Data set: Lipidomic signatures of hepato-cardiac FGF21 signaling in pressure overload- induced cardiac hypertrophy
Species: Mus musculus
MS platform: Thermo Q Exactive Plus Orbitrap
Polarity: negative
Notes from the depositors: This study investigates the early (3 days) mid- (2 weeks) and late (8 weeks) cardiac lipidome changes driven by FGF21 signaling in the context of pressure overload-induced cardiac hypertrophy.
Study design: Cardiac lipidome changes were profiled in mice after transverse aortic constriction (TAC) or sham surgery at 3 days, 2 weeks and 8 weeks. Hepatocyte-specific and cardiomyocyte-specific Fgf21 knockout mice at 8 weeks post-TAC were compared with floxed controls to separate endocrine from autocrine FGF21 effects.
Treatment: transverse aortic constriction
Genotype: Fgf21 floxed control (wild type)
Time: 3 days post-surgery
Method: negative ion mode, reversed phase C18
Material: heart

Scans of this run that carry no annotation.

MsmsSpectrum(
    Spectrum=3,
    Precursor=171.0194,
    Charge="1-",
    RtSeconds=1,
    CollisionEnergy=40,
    productMz=[82.9922,92.9942,102.9986,104.9943,115.9192,127.0287,127.0752,130.9936,142.9914,171.0191],
    i=[0.9,3.5,1.7,3.4,1.7,1.0,1.2,1.3,2.0,100.0]
)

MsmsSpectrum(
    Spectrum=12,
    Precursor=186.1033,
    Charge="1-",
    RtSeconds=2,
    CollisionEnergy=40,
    productMz=[51.9416,55.0583,69.9868,99.9242,115.9190,145.0761,161.1905,170.0716,186.1028],
    i=[2.2,2.3,2.7,8.3,5.2,5.1,2.4,18.7,100.0]
)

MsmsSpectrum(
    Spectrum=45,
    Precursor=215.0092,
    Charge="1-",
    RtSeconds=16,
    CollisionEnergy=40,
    productMz=[144.0079,171.0189,172.0029,215.0095],
    i=[12.4,2.2,1.3,100.0]
)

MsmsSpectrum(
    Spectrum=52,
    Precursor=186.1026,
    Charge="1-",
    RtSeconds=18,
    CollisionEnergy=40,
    productMz=[69.9738,99.9246,102.8536,115.9190,142.8974,145.0759,158.8922,170.0721,186.1029],
    i=[2.7,10.5,2.3,6.1,2.8,6.0,3.6,17.7,100.0]
)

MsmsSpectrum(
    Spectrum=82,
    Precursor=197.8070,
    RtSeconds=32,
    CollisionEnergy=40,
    productMz=[160.8411,162.8381,197.8073],
    i=[37.2,100.0,49.5]
)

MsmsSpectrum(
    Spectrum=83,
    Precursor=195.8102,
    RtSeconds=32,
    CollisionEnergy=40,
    productMz=[160.8411,195.8103],
    i=[100.0,40.5]
)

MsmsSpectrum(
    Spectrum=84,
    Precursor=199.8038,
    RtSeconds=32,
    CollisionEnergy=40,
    productMz=[162.8381,164.8351,199.8043],
    i=[100.0,88.4,70.9]
)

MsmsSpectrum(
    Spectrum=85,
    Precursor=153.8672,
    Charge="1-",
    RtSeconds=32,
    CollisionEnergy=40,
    productMz=[118.8981,153.8675],
    i=[1.2,100.0]
)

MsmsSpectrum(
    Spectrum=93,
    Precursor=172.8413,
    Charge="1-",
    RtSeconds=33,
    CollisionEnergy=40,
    productMz=[76.9686,104.9942,111.0437,111.0802,129.0544,132.9892,152.9959,154.9462],
    i=[4.6,4.7,4.3,6.0,5.6,5.2,4.5,100.0]
)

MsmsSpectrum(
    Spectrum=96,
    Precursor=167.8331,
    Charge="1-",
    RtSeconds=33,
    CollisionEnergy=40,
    productMz=[60.0177,103.9279,153.0059],
    i=[50.1,64.4,100.0]
)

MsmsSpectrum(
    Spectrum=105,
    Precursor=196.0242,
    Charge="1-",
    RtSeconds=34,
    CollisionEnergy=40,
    productMz=[107.0124,125.0231,135.0075,153.0181,181.0008,196.0244],
    i=[4.3,10.3,29.2,14.5,100.0,36.5]
)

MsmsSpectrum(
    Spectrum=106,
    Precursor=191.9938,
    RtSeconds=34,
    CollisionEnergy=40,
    productMz=[79.9558,124.0060],
    i=[15.5,100.0]
)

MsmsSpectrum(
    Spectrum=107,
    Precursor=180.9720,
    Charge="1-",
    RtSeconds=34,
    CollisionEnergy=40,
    productMz=[68.9941,79.0173,80.9636,86.9847,93.0331,107.0123,112.9842,125.0230,135.0075,153.0182],
    i=[13.5,10.2,5.3,6.8,4.7,6.9,100.0,18.4,35.2,12.2]
)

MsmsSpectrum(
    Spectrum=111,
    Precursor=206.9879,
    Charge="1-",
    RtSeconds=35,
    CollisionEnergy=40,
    productMz=[92.9943,131.0122,133.0078,133.0166,139.0000,159.0071,161.0123,162.9822,164.8945,164.9832,206.9884],
    i=[5.5,10.1,5.2,18.4,100.0,11.3,38.6,4.2,5.2,6.2,11.3]
)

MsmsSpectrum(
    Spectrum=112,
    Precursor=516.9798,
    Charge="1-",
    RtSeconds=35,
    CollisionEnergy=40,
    productMz=[115.9193,158.9746],
    i=[100.0,28.9]
)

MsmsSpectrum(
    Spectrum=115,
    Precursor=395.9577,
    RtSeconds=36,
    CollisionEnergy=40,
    productMz=[52.4178,54.6917,69.8531,116.2422,133.3197,165.4810,184.9348,210.1731],
    i=[65.3,77.0,100.0,71.9,81.1,81.4,81.2,74.5]
)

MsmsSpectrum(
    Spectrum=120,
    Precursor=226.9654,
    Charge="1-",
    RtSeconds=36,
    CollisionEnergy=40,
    productMz=[86.9922,102.9873,115.9194,130.9823,158.9775],
    i=[4.0,32.6,4.4,100.0,74.4]
)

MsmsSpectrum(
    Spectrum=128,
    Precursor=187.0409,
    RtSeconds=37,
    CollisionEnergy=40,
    productMz=[71.0123,99.9243,101.0033,115.0195,117.0394,125.0958,131.0122,142.9353,143.9316,158.8918,158.9957,159.0078,187.0415],
    i=[4.5,11.4,4.4,100.0,6.1,22.5,8.6,4.0,9.6,5.6,5.1,4.1,99.0]
)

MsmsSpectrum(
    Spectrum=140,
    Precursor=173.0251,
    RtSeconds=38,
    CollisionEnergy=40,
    productMz=[74.9921,99.9243,100.9244,101.0035,102.9872,104.9942,111.0434,111.0800,115.0195,115.9194,116.9195,116.9270,117.0395,127.1116,129.0910,129.8782,130.9826,131.0813,132.9895,144.9980,145.0345,152.9959,154.9464,173.0255],
    i=[5.1,33.5,8.6,19.1,37.9,6.0,4.9,15.7,17.8,22.7,8.2,15.2,65.6,4.3,40.7,5.9,11.1,14.2,5.8,6.5,100.0,4.9,21.9,45.8]
)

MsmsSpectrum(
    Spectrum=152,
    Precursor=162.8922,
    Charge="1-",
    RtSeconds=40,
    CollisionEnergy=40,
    productMz=[91.0175,92.9943,104.9850,106.9889,116.9194,116.9265,118.9245,118.9915,119.0488,132.9800,134.9840,135.0436,142.9239,142.9918,145.8893,162.8924],
    i=[1.6,4.1,2.4,1.4,5.4,1.8,5.2,3.5,1.2,1.1,2.3,1.0,1.6,2.4,2.8,100.0]
)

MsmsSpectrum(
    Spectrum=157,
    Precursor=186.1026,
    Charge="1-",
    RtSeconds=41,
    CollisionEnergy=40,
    productMz=[99.9244,100.9244,101.9226,111.0037,115.9192,124.8344,127.8877,142.8970,145.0756,158.8918,170.0714,186.1028],
    i=[34.6,7.5,3.6,2.2,7.2,2.3,3.1,8.4,7.8,8.4,16.8,100.0]
)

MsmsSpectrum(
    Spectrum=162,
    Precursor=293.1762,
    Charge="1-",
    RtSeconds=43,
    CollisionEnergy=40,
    productMz=[71.0123,127.0752,177.0911,192.1148,205.1228,207.1385,220.1467,221.1545,235.1342,236.1055,293.1761],
    i=[9.1,4.6,6.5,9.2,8.8,8.2,68.3,100.0,7.2,92.0,11.6]
)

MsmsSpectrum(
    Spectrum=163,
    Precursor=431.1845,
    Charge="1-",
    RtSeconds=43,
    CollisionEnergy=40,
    productMz=[59.0906,78.9573,148.9996,205.1591,237.1067,355.1686,385.1797,388.3901,390.9920,431.1861],
    i=[8.0,29.8,34.9,34.9,8.7,100.0,62.6,8.2,7.9,68.5]
)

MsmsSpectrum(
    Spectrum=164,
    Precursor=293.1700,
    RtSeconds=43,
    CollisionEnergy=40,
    productMz=[71.0123,177.0912,192.1148,205.1228,207.1384,220.1467,221.1545,235.1342,236.1055],
    i=[7.6,6.5,8.6,9.0,5.8,62.5,100.0,4.9,83.9]
)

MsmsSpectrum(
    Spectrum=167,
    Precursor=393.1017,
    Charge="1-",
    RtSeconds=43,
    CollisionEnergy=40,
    productMz=[99.9243,115.9193,116.9272,171.9460,393.1026],
    i=[100.0,11.6,29.3,19.4,53.6]
)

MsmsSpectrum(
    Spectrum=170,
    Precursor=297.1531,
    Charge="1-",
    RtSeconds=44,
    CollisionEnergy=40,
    productMz=[62.9624,68.9940,183.0113,184.0188,197.0271,216.0097,256.9847,297.1529],
    i=[2.3,1.8,45.4,2.1,2.9,4.2,2.6,100.0]
)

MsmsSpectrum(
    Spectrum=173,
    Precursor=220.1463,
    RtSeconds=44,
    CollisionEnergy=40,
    productMz=[98.9473,99.9242,148.0518,177.1274,205.1229,215.8456,220.1466],
    i=[2.2,1.8,8.0,1.1,26.1,7.7,100.0]
)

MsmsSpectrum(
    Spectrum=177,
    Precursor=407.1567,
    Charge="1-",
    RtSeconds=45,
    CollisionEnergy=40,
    productMz=[64.9806,69.9633,142.0462,220.1473,250.0706,276.0845,304.0800,304.2033,321.1211,361.1519,364.6977],
    i=[7.6,11.4,8.1,31.9,12.3,10.9,100.0,8.9,31.8,90.3,9.3]
)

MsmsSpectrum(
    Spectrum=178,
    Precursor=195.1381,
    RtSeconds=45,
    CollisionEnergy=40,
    productMz=[61.9868,90.9217,91.9195,91.9298,92.9276,99.0030,99.9244,109.0644,111.0800,116.9267,118.9227,128.9947,130.9913,148.8593,154.9911,167.1433,175.0005,176.8938,178.8580,179.1066,195.1384],
    i=[2.3,1.2,2.6,1.3,8.9,1.7,1.5,4.6,2.5,1.6,4.9,1.6,20.6,1.8,1.9,8.4,1.8,3.2,2.5,5.3,100.0]
)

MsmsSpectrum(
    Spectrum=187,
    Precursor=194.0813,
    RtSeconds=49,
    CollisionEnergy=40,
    productMz=[90.9220,91.9299,92.9275,93.9455,99.9241,107.9249,108.9325,109.9406,118.9230,119.9249,130.9914,149.9356,194.0815],
    i=[31.9,45.9,3.7,10.7,6.5,17.3,4.0,10.1,2.5,2.1,3.1,5.4,100.0]
)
